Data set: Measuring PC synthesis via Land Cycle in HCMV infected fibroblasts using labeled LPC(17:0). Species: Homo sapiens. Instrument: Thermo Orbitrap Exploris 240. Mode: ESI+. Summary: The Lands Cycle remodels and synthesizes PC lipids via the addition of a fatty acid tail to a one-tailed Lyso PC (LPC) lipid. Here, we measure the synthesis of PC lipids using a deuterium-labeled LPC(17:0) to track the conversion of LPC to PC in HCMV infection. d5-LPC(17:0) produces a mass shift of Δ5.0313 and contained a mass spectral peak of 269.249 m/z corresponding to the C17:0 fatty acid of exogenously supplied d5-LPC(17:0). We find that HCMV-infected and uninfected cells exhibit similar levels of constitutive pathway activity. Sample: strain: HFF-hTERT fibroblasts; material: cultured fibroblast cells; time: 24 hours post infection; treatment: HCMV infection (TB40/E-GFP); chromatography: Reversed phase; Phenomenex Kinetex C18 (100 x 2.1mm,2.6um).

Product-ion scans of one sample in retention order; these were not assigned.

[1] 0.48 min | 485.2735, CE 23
{"peaks": [[200.0611, 55], [202.0657, 100], [258.0126, 62], [302.6834, 58], [330.2393, 63], [408.9823, 76], [417.8307, 65]]}

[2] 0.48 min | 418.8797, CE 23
{"peaks": [[51.0213, 97], [70.9422, 100], [94.1144, 83], [231.7364, 92]]}

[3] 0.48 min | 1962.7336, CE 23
{"peaks": [[169.7101, 73], [198.2256, 81], [198.9189, 72], [199.2789, 80], [211.0504, 71], [623.7838, 75], [632.9217, 77], [754.7676, 80], [840.6677, 77], [1211.6383, 100], [1692.5011, 90]]}

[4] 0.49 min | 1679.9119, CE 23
{"peaks": [[161.5163, 80], [168.3638, 100], [169.6673, 85], [221.6776, 80], [233.4331, 88], [249.3573, 77], [270.8011, 74], [452.1154, 90], [636.6318, 83], [636.7083, 87], [742.0934, 88], [1187.2531, 83], [1335.7791, 91]]}

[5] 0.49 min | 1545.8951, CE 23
{"peaks": [[219.8031, 85], [364.6991, 95], [443.5397, 91], [487.3039, 95], [1141.2561, 100]]}

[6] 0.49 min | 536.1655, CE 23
{"peaks": [[202.0890, 47], [209.7935, 21], [273.1068, 26], [281.0509, 33], [299.0624, 100], [415.0368, 52], [420.7813, 28], [485.5843, 22], [493.2692, 22], [502.1913, 25], [503.1055, 33]]}

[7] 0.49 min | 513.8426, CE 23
{"peaks": [[67.0915, 94], [200.8411, 83], [290.1277, 88], [357.7244, 100], [371.9527, 82], [402.9508, 90], [402.9889, 77], [422.2554, 83], [475.7165, 88]]}

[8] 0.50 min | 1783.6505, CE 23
{"peaks": [[173.7600, 100], [188.1925, 85], [212.8006, 89], [215.3480, 96], [245.0427, 89], [291.1566, 92], [292.0598, 84], [335.1412, 84], [457.7650, 92], [500.6437, 84]]}

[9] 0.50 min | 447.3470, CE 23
{"peaks": [[50.8877, 90], [60.5214, 78], [72.7995, 84], [74.9799, 100], [77.1565, 87], [79.5053, 84], [105.9742, 77], [110.2179, 87], [118.2480, 78], [129.1693, 74], [165.6740, 73]]}

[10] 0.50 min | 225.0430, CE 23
{"peaks": [[88.9783, 25], [127.8797, 25], [153.1951, 29], [163.9953, 28], [188.0577, 31], [225.0433, 100]]}

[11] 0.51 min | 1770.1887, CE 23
{"peaks": [[162.3849, 81], [174.7670, 74], [177.7285, 88], [225.7102, 74], [303.7672, 84], [317.2733, 83], [504.5183, 85], [663.8968, 100], [773.0200, 80], [1538.5375, 78]]}

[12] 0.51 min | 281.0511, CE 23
{"peaks": [[69.0128, 30], [165.1593, 29], [214.0076, 32], [268.0278, 32], [278.0112, 35], [281.0514, 100]]}

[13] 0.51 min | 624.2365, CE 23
{"peaks": [[80.9484, 88], [121.9807, 74], [185.9731, 70], [190.9316, 73], [239.0957, 100], [416.0707, 81]]}

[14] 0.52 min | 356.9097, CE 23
{"peaks": [[105.0761, 84], [246.8681, 100], [297.1165, 84], [303.6753, 80]]}

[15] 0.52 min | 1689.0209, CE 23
{"peaks": [[151.0166, 68], [155.2265, 67], [202.0888, 100], [303.8170, 62], [625.1061, 58]]}

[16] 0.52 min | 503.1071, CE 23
{"peaks": [[167.0554, 36], [281.0516, 33], [299.0617, 100], [347.7493, 19], [358.8347, 19], [359.0294, 32], [415.0355, 60], [495.0877, 25]]}

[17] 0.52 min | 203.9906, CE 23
{"peaks": [[103.0053, 16], [110.8493, 13], [113.9412, 13], [126.0157, 13], [203.9905, 100]]}

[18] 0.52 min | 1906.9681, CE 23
{"peaks": [[152.1805, 56], [156.9686, 58], [166.0884, 50], [202.0888, 100], [219.4509, 49], [222.7132, 51], [230.1123, 48], [445.2389, 60], [638.6873, 60], [801.9196, 69], [1058.1835, 65], [1416.3156, 71]]}

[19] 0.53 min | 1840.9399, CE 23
{"peaks": [[169.9772, 56], [202.0889, 100], [214.9661, 49], [225.8718, 62], [251.0179, 57], [374.2841, 64], [478.4688, 70], [483.9040, 66], [839.1384, 61], [942.7084, 58], [980.8663, 58], [1259.6619, 67], [1386.7694, 55], [1486.4553, 68]]}

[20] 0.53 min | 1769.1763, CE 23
{"peaks": [[423.8023, 84], [528.4728, 96], [619.6932, 100], [905.5259, 93]]}

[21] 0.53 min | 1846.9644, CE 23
{"peaks": [[223.9133, 97], [228.9328, 88], [262.1179, 100], [296.3067, 86], [309.0313, 83], [450.2738, 87], [489.1495, 94], [640.0062, 93], [751.6315, 92], [1270.5762, 99]]}

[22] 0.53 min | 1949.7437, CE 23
{"peaks": [[151.3706, 68], [154.3951, 63], [166.9162, 61], [202.0888, 100], [245.0570, 57], [583.1911, 60], [698.3389, 65], [1215.7845, 79]]}

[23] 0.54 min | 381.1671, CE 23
{"peaks": [[71.0354, 8], [84.8934, 7], [126.8340, 6], [131.9099, 7], [189.8044, 8], [202.0655, 15], [293.9588, 8], [381.1673, 100]]}

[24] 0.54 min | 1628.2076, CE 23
{"peaks": [[242.7263, 100], [267.9817, 78], [395.7121, 78], [395.7660, 98], [411.8144, 99], [522.5762, 90], [1394.8287, 100]]}

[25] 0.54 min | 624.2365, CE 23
{"peaks": [[121.8987, 93], [203.8050, 99], [207.1351, 85], [229.8083, 89], [256.2264, 84], [396.7717, 98], [429.2610, 100], [536.5124, 91]]}

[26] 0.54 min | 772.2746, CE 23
{"peaks": [[138.9270, 69], [176.2088, 70], [239.0957, 79], [369.1246, 100], [388.1985, 73], [626.7970, 74]]}

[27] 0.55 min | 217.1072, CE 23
{"peaks": [[62.0619, 17], [144.1564, 16], [155.0701, 28], [217.1068, 100]]}

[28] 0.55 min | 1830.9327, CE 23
{"peaks": [[179.1854, 58], [186.5547, 62], [202.0890, 100], [205.0677, 56], [220.2907, 66], [224.3741, 68], [427.9333, 63], [644.9868, 68], [675.1259, 63], [808.4520, 62], [829.7248, 63], [1031.4528, 61], [1143.6477, 65], [1320.8838, 68], [1601.9989, 74]]}

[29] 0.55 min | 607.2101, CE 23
{"peaks": [[64.2618, 94], [85.6838, 92], [102.3017, 100], [114.8197, 88], [144.1541, 87], [162.7607, 97], [413.5456, 98], [433.3133, 91], [545.4039, 91]]}

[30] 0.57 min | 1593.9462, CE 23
{"peaks": [[348.9864, 85], [354.0345, 69], [393.0474, 79], [752.5696, 79], [1468.6646, 100]]}

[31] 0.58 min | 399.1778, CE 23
{"peaks": [[55.0647, 3], [118.1093, 3], [192.2248, 3], [399.1777, 100]]}

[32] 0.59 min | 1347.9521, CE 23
{"peaks": [[202.0889, 100], [209.0706, 52], [362.0725, 54], [398.0269, 56], [859.7610, 57], [1117.7159, 56]]}

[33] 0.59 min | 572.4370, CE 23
{"peaks": [[96.4329, 91], [97.7242, 88], [199.3440, 88], [200.3755, 81], [230.4872, 94], [417.9987, 98], [440.6607, 100]]}

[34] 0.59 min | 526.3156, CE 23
{"peaks": [[84.8835, 86], [386.2672, 82], [469.3372, 100], [489.3853, 79]]}

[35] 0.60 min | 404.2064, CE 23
{"peaks": [[95.8852, 51], [124.9049, 51], [202.0657, 100], [202.2584, 50], [270.8083, 46], [278.3199, 43], [279.1879, 52], [308.7930, 63], [353.9429, 54], [381.2535, 56]]}

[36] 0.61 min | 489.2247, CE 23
{"peaks": [[75.8794, 8], [190.9334, 7], [191.9585, 8], [220.9798, 7], [230.9485, 7], [329.0927, 7], [331.3369, 7], [489.2251, 100]]}

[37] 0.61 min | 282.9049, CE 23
{"peaks": [[57.0308, 49], [76.9299, 54], [168.9841, 54], [198.9143, 55], [202.0657, 100]]}

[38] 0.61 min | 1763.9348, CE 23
{"peaks": [[157.6605, 72], [176.7390, 81], [181.9304, 77], [209.5165, 79], [280.9305, 92], [311.2544, 84], [379.6812, 100], [1219.8093, 90], [1417.0448, 96]]}

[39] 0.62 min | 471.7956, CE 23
{"peaks": [[52.0634, 81], [52.9829, 88], [55.0005, 100], [114.0086, 80], [140.8173, 87], [169.1815, 97], [174.8450, 85], [232.2218, 78], [275.8853, 88], [388.3221, 92], [436.8485, 77]]}

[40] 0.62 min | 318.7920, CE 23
{"peaks": [[83.0302, 44], [87.9388, 45], [154.1518, 51], [159.0378, 46], [161.9461, 42], [162.0228, 46], [202.0657, 100]]}

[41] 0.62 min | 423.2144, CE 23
{"peaks": [[71.0727, 8], [149.0904, 7], [179.9479, 7], [202.0657, 16], [339.9160, 8], [353.3765, 9], [423.2134, 100]]}

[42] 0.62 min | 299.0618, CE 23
{"peaks": [[79.1101, 83], [88.0367, 100], [104.0212, 97], [106.1350, 87], [125.8720, 93], [140.0224, 88]]}

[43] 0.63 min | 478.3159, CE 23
{"peaks": [[75.0049, 86], [84.8967, 77], [108.9684, 72], [136.8371, 87], [218.7576, 100]]}

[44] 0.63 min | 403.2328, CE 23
{"peaks": [[57.0610, 47], [67.9281, 48], [96.9570, 44], [103.9363, 47], [158.9843, 44], [202.0657, 100], [205.0230, 50], [239.9598, 49]]}

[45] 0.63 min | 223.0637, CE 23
{"peaks": [[75.9439, 12], [80.8890, 13], [82.0144, 12], [107.8820, 11], [109.0331, 14], [197.0625, 11], [202.0655, 26], [223.0637, 100]]}

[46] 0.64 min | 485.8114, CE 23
{"peaks": [[60.6048, 77], [60.6795, 100], [61.2624, 70], [67.5322, 78], [87.6209, 70], [91.4613, 81], [117.6604, 76], [123.7235, 85], [149.7811, 87], [200.4574, 71], [203.5753, 69], [224.3084, 78], [245.0960, 73], [409.6266, 75], [422.5776, 79]]}

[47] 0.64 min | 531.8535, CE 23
{"peaks": [[92.0604, 58], [202.0658, 100], [262.2277, 49], [317.3322, 48], [335.2548, 54], [347.1586, 46], [349.1073, 52], [360.7769, 44], [411.4060, 52], [502.4164, 52]]}

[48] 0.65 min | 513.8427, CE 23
{"peaks": [[62.0917, 88], [82.1691, 100], [141.5983, 90], [157.5504, 88], [161.9039, 85], [170.9750, 94], [172.2358, 81]]}

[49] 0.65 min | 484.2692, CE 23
{"peaks": [[94.9226, 52], [114.0430, 46], [134.1203, 48], [163.9130, 50], [202.0656, 100], [299.8789, 48], [319.7241, 46], [350.1548, 50], [484.2739, 89]]}

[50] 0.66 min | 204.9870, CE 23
{"peaks": [[88.9781, 16], [137.1102, 9], [178.0427, 10], [204.9870, 100]]}

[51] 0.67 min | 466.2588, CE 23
{"peaks": [[71.0620, 100], [178.0373, 85], [329.1745, 93], [383.8859, 80], [395.7394, 88]]}
